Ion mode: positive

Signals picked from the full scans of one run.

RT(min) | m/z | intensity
4.18 | 657.738 | 4.4e3
4.18 | 969.350 | 4.4e3
4.18 | 780.479 | 4.4e3
4.18 | 787.892 | 4.1e3
4.18 | 561.932 | 4.0e3
4.18 | 567.785 | 3.8e3
4.18 | 980.611 | 3.6e3
4.18 | 569.915 | 3.5e3
4.18 | 970.834 | 3.4e3
4.18 | 980.349 | 2.8e3
4.18 | 249.918 | 2.5e3
4.19 | 255.945 | 1.3e4
4.19 | 660.407 | 8.7e3
4.19 | 667.746 | 8.6e3
4.19 | 659.586 | 8.6e3
4.19 | 568.785 | 8.6e3
4.19 | 568.648 | 8.0e3
4.19 | 575.785 | 7.9e3
4.19 | 575.638 | 7.0e3
4.19 | 575.071 | 6.9e3
4.19 | 660.241 | 6.5e3
4.19 | 575.924 | 6.3e3
4.19 | 661.070 | 5.5e3
4.19 | 574.790 | 5.2e3
4.19 | 788.881 | 5.2e3
4.19 | 789.086 | 5.0e3
4.19 | 797.888 | 5.0e3
4.19 | 568.501 | 4.9e3
4.19 | 575.497 | 4.7e3
4.19 | 563.343 | 4.6e3
4.19 | 652.083 | 4.5e3
4.19 | 571.935 | 4.3e3
4.19 | 570.347 | 4.2e3
4.19 | 796.898 | 4.2e3
4.19 | 571.786 | 4.1e3
4.19 | 668.243 | 4.1e3
4.19 | 662.233 | 3.7e3
4.19 | 798.690 | 3.4e3
4.19 | 788.300 | 3.0e3
4.19 | 675.253 | 7.6e3
4.19 | 667.091 | 6.6e3
4.19 | 581.363 | 6.0e3
4.19 | 581.220 | 5.4e3
4.19 | 582.077 | 5.4e3
4.19 | 674.261 | 5.2e3
4.19 | 666.921 | 5.2e3
4.19 | 581.791 | 5.0e3
4.19 | 581.507 | 5.0e3
4.19 | 147.034 | 4.6e3
4.19 | 576.483 | 4.5e3
4.19 | 582.640 | 4.4e3
4.19 | 681.765 | 4.3e3
4.19 | 675.746 | 4.3e3
4.19 | 581.645 | 4.2e3
4.19 | 676.246 | 4.1e3
4.19 | 582.214 | 4.0e3
4.19 | 674.916 | 3.5e3
4.19 | 591.358 | 3.4e3
4.19 | 580.796 | 3.3e3
4.19 | 668.903 | 3.3e3
4.19 | 798.881 | 3.0e3
4.19 | 806.892 | 2.7e3
4.19 | 579.484 | 2.5e3
4.20 | 587.650 | 6.0e3
4.20 | 588.220 | 5.6e3
4.20 | 213.145 | 5.5e3
4.20 | 587.508 | 5.3e3
4.20 | 587.798 | 5.2e3
4.20 | 588.362 | 5.2e3
4.20 | 681.599 | 4.4e3
4.20 | 581.089 | 4.3e3
4.20 | 594.799 | 4.3e3
4.20 | 578.784 | 4.0e3
4.20 | 674.424 | 3.9e3
4.20 | 683.415 | 3.9e3
4.20 | 580.655 | 3.7e3
4.20 | 587.946 | 3.6e3
4.20 | 593.652 | 3.6e3
4.20 | 586.944 | 3.5e3
4.20 | 689.106 | 3.4e3
4.20 | 814.511 | 2.9e3
4.20 | 593.801 | 5.5e3
4.20 | 689.758 | 4.9e3
4.20 | 689.928 | 4.8e3
4.20 | 682.419 | 4.8e3
4.20 | 593.947 | 4.5e3
4.20 | 690.756 | 4.2e3
4.20 | 593.097 | 3.3e3
4.20 | 587.093 | 2.8e3
4.20 | 593.248 | 2.6e3
4.20 | 824.307 | 2.5e3
4.20 | 302.927 | 2.5e3
4.20 | 689.264 | 2.3e3
4.21 | 600.802 | 5.2e3
4.21 | 697.264 | 4.0e3
4.21 | 606.522 | 4.0e3
4.21 | 606.374 | 3.8e3
4.21 | 704.606 | 3.8e3
4.21 | 599.953 | 3.4e3
4.21 | 600.370 | 3.1e3
